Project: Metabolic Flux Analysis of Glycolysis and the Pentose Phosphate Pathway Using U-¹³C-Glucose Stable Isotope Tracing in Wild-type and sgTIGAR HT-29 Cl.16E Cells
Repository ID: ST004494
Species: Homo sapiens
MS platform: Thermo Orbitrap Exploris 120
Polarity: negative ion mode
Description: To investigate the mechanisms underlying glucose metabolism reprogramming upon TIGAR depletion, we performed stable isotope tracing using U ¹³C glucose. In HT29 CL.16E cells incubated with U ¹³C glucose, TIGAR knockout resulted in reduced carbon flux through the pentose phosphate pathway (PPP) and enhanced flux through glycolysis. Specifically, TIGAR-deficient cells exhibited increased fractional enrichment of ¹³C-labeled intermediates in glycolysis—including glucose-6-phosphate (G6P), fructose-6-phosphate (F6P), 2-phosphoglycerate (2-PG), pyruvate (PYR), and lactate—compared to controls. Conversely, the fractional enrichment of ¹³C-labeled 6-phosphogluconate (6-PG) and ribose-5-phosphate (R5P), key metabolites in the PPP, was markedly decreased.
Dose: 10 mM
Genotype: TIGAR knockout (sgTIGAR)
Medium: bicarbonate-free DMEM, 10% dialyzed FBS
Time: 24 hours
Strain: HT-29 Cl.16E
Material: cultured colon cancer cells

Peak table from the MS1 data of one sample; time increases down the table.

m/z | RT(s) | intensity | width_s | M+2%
136.892 | 247 | 5.6e5 | 2 | -
141.048 | 247 | 3.3e5 | 4 | -
120.032 | 247 | 2.5e5 | 5 | -
135.895 | 247 | 2.5e5 | 2 | -
168.989 | 248 | 7.5e5 | 7 | -
449.949 | 248 | 3.0e5 | 2 | -
543.015 | 248 | 2.8e5 | 3 | -
787.036 | 248 | 2.4e5 | 2 | -
117.019 | 248 | 2.4e5 | 4 | -
197.155 | 248 | 2.3e5 | 4 | -
499.051 | 248 | 8.0e5 | 2 | -
537.007 | 248 | 6.0e5 | 2 | -
433.975 | 248 | 5.9e5 | 3 | -
521.033 | 248 | 5.8e5 | 2 | -
411.993 | 248 | 5.0e5 | 2 | -
374.037 | 248 | 4.2e5 | 2 | -
809.019 | 248 | 2.7e5 | 2 | -
749.080 | 248 | 2.5e5 | 2 | -
771.063 | 248 | 2.2e5 | 2 | -
125.007 | 248 | 9.3e5 | 3 | -
396.019 | 248 | 4.2e5 | 2 | -
574.963 | 248 | 3.2e5 | 2 | -
298.130 | 248 | 2.6e5 | 4 | -
630.121 | 248 | 2.6e5 | 2 | -
106.981 | 248 | 2.5e5 | 2 | -
505.106 | 248 | 2.5e5 | 2 | -
624.066 | 248 | 2.3e5 | 2 | -
205.922 | 248 | 2.1e5 | 2 | -
209.155 | 248 | 6.2e5 | 4 | -
125.005 | 248 | 4.7e5 | 3 | -
75.009 | 248 | 4.5e5 | 5 | -
253.145 | 248 | 3.2e5 | 4 | -
92.047 | 248 | 2.6e5 | 2 | -
136.033 | 248 | 2.6e5 | 4 | -
137.028 | 248 | 2.5e5 | 2 | -
133.014 | 248 | 2.4e5 | 3 | -
387.114 | 248 | 2.2e5 | 1 | -
449.154 | 248 | 2.0e5 | 2 | -
293.033 | 249 | 6.2e5 | 4 | -
93.055 | 249 | 3.7e5 | 3 | -
119.976 | 249 | 2.2e5 | 2 | -
470.172 | 249 | 2.2e5 | 2 | -
598.942 | 249 | 2.2e5 | 3 | -
130.062 | 249 | 1.3e6 | 2 | -
72.009 | 249 | 1.0e6 | 1 | -
273.000 | 249 | 9.2e5 | 4 | -
112.052 | 249 | 6.7e5 | 7 | -
580.971 | 249 | 6.3e5 | 3 | -
418.001 | 249 | 5.6e5 | 3 | -
564.997 | 249 | 3.1e5 | 3 | -
424.056 | 249 | 3.0e5 | 2 | -
587.026 | 249 | 2.8e5 | 2 | -
238.047 | 249 | 2.7e5 | 4 | -
101.061 | 249 | 2.3e5 | 2 | -
727.968 | 249 | 2.0e5 | 1 | -
436.113 | 249 | 1.6e6 | 2 | -
116.929 | 249 | 7.4e5 | 5 | -
446.147 | 249 | 7.0e5 | 2 | -
442.133 | 249 | 6.7e5 | 2 | -
116.072 | 249 | 6.5e5 | 6 | -
283.114 | 249 | 5.6e5 | 2 | -
286.040 | 249 | 5.6e5 | 1 | -
364.092 | 249 | 5.4e5 | 2 | -
372.119 | 249 | 4.0e5 | 2 | -
347.075 | 249 | 3.4e5 | 1 | -
281.249 | 249 | 3.2e5 | 18 | -
158.939 | 249 | 2.9e5 | 4 | -
244.102 | 249 | 2.5e5 | 3 | -
155.046 | 249 | 2.5e5 | 4 | -
293.176 | 249 | 2.0e5 | 3 | -
385.131 | 250 | 1.9e6 | 2 | -
358.112 | 250 | 1.5e6 | 1 | -
128.035 | 250 | 1.2e6 | 2 | -
167.066 | 250 | 1.1e6 | 1 | -
130.087 | 250 | 7.3e5 | 7 | -
453.205 | 250 | 4.9e5 | 1 | -
374.094 | 250 | 4.8e5 | 1 | -
360.109 | 250 | 4.1e5 | 1 | -
462.186 | 250 | 2.2e5 | 2 | -
245.095 | 250 | 2.2e5 | 1 | -
239.077 | 250 | 1.5e6 | 1 | -
89.024 | 250 | 9.7e5 | 3 | -
247.104 | 250 | 9.3e5 | 1 | -
281.022 | 250 | 8.3e5 | 1 | -
159.002 | 250 | 8.0e5 | 1 | -
311.098 | 250 | 6.8e5 | 1 | -
443.198 | 250 | 6.7e5 | 1 | -
161.046 | 250 | 5.1e5 | 1 | -
101.024 | 250 | 4.1e5 | 1 | -
321.132 | 250 | 2.5e5 | 1 | -
113.024 | 250 | 2.5e5 | 1 | -
89.043 | 250 | 2.3e5 | 1 | -
85.029 | 250 | 2.0e5 | 3 | -
203.087 | 250 | 2.0e6 | 3 | -
260.088 | 250 | 1.8e6 | 1 | -
114.056 | 250 | 7.9e5 | 6 | -
158.043 | 250 | 6.0e5 | 1 | -
119.017 | 250 | 3.3e5 | 1 | -
560.103 | 250 | 2.0e6 | 1 | -
176.010 | 250 | 1.7e6 | 1 | -
